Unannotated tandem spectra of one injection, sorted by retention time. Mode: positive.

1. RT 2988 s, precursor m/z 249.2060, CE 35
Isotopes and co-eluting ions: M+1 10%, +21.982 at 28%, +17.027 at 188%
101.075	71
114.975	323
116.142	17
117.088	123
118.150	12
173.018	999
174.143	58
175.179	68
190.940	18
231.102	45

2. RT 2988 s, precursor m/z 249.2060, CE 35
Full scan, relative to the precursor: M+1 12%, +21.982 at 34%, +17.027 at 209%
97.112	12
101.029	61
116.088	13
117.098	128
133.037	17
173.009	999
174.021	60
175.068	72
231.008	45

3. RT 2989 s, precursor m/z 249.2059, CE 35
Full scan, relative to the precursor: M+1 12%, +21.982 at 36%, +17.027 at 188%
101.091	62
115.013	306
133.102	12
135.125	11
173.033	999
175.070	62
230.979	62

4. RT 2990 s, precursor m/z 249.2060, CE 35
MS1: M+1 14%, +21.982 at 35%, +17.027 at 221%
101.007	57
115.032	333
173.039	999
174.137	39
175.070	67
230.999	45

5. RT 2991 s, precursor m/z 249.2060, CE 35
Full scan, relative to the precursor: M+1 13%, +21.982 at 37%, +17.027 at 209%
114.997	332
117.157	108
133.082	17
173.007	999
174.060	53
174.929	55
191.207	12
230.290	12
231.081	33

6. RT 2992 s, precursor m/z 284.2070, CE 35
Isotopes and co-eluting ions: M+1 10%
133.218	21
177.171	13
239.125	999
240.209	62

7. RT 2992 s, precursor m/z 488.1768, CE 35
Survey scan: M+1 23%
149.064	410
166.964	39
204.856	13
222.994	999
223.956	24
434.033	23
434.717	49
452.879	22
469.252	18
470.381	78

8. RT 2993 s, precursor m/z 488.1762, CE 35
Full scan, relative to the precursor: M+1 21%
149.014	382
166.998	41
223.001	999
224.059	12
434.484	57
452.953	30
470.277	80

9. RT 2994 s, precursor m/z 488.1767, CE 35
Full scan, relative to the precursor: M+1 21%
149.130	393
150.119	11
167.063	50
204.941	15
222.972	999
224.117	31
453.049	19
469.258	17
470.520	67

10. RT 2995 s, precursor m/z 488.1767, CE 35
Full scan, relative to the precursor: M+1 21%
149.055	382
166.995	44
204.890	15
222.930	999
224.053	27
434.212	26
434.895	40
453.129	22
469.418	22
470.457	81

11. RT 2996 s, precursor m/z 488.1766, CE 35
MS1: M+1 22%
149.042	368
167.048	50
205.035	12
222.947	999
224.132	16
433.931	18
434.685	49
453.033	24
469.668	32
470.526	68

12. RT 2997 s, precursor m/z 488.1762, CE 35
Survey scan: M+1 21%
149.121	395
167.026	43
222.967	999
224.077	26
453.176	18
470.360	72

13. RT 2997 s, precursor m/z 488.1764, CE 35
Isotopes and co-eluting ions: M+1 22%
149.039	392
167.056	43
205.082	14
222.960	999
224.057	13
433.748	15
434.752	49
452.917	29
470.028	55
470.754	30

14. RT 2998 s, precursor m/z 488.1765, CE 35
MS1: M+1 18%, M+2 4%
149.017	417
149.988	13
167.082	51
204.897	16
223.001	999
224.026	43
453.008	27
469.720	32
470.577	46

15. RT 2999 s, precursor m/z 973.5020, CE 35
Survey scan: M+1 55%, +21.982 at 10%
407.390	52
413.404	66
435.423	86
441.259	56
453.198	592
471.281	721
488.476	48
583.182	42
611.172	164
629.110	525
635.068	181
646.316	91
646.978	602
664.984	168
793.020	53
810.988	133
826.445	48
827.074	999

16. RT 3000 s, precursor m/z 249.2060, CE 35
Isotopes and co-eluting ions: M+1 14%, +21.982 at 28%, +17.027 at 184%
101.081	57
115.021	311
117.156	132
133.129	11
135.083	13
173.023	999
175.008	49
191.189	15
231.031	40

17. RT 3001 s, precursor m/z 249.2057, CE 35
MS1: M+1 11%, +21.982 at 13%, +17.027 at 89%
101.079	53
115.057	305
117.084	118
133.124	13
173.057	999
174.944	64
191.114	12
231.068	44

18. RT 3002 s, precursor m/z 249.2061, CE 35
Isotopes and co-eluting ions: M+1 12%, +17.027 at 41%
101.084	45
114.987	342
117.149	125
133.102	16
173.054	999
174.179	66
175.196	60
191.047	10
230.989	57

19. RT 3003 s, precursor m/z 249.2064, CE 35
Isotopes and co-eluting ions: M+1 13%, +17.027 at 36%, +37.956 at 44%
101.120	55
114.990	306
116.989	113
133.093	19
172.979	999
173.967	42
175.072	57
231.032	59

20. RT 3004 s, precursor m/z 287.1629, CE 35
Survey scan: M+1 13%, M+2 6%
147.097	82
165.037	133
199.022	87
210.004	147
213.023	999
220.091	134
231.293	158
240.264	318
242.211	160
245.056	83
245.829	440
250.195	307
265.840	605
267.229	344
268.222	839
269.055	632
270.227	106
276.221	250

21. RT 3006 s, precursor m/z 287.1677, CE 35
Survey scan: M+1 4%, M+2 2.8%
185.183	340
212.244	99
212.935	999
226.089	125
240.978	92
241.961	262
243.239	94
244.793	200
245.832	171
250.128	106
251.046	171
257.224	124
258.076	127
266.123	136
267.258	197
268.287	191
268.937	311
270.143	250

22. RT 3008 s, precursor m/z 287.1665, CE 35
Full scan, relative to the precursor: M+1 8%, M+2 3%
120.161	84
175.155	62
185.225	156
189.001	71
198.966	34
227.002	129
230.760	86
246.250	45
246.988	90
250.079	71
252.102	110
264.059	53
266.171	999
269.059	132
270.712	65
273.334	335
274.272	229
279.136	79

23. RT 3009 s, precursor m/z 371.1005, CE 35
355.047	999
356.115	222

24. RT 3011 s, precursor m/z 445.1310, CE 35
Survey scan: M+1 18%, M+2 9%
341.004	163
341.975	32
358.072	12
358.757	17
398.944	27
420.773	11
421.920	25
428.944	999
429.904	192
431.742	17

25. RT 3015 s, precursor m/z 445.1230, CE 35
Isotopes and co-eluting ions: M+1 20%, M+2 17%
325.145	15
341.054	127
342.099	64
358.838	31
428.987	999
429.960	270

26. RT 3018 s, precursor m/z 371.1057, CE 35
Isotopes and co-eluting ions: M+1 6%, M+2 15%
323.847	19
324.947	27
326.081	21
327.948	12
328.848	32
329.996	24
347.976	17
349.171	30
349.973	49
350.804	27
354.993	999
356.051	319
358.442	23
359.390	16
360.942	14
363.204	13

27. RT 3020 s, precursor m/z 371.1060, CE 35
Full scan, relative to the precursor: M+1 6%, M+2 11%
328.883	18
355.046	999
356.081	273

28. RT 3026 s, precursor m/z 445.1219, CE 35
341.037	167
342.104	32
428.974	999
429.957	298

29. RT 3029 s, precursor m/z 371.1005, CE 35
329.048	11
349.181	16
350.707	15
355.002	999
356.017	247

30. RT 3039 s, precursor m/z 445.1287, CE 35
341.075	197
342.131	64
358.684	25
398.363	22
399.088	21
402.107	14
416.422	21
421.495	50
422.355	35
423.384	38
424.520	34
425.322	22
426.325	21
428.967	999
430.135	250
431.465	24
432.397	19
435.280	15

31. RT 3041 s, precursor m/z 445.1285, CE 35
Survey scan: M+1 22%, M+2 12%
340.987	77
342.039	60
358.410	67
371.108	39
397.747	54
398.915	61
400.034	39
402.728	41
404.110	35
409.346	50
421.375	90
422.080	62
422.944	45
423.914	80
426.464	76
427.337	37
428.923	999
429.955	250

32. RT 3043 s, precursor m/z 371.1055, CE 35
177.096	20
324.207	28
325.153	37
326.137	36
328.871	62
329.877	24
330.908	22
339.032	17
343.877	23
347.232	47
348.203	36
353.300	26
355.077	999
356.065	236
357.214	57
358.087	22
359.267	57
363.664	17

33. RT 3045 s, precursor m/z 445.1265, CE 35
341.029	171
342.055	39
358.667	26
428.973	999
429.999	179

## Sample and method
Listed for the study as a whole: Lotus japonicus, blank sample
Instrument: LTQ-FT (Thermo Fisher Scientific)
Sample: ecotype: MG-20; organism: Lotus japonicus; tissue: flower
Project: Lotus japonicus flower metabolite analysis
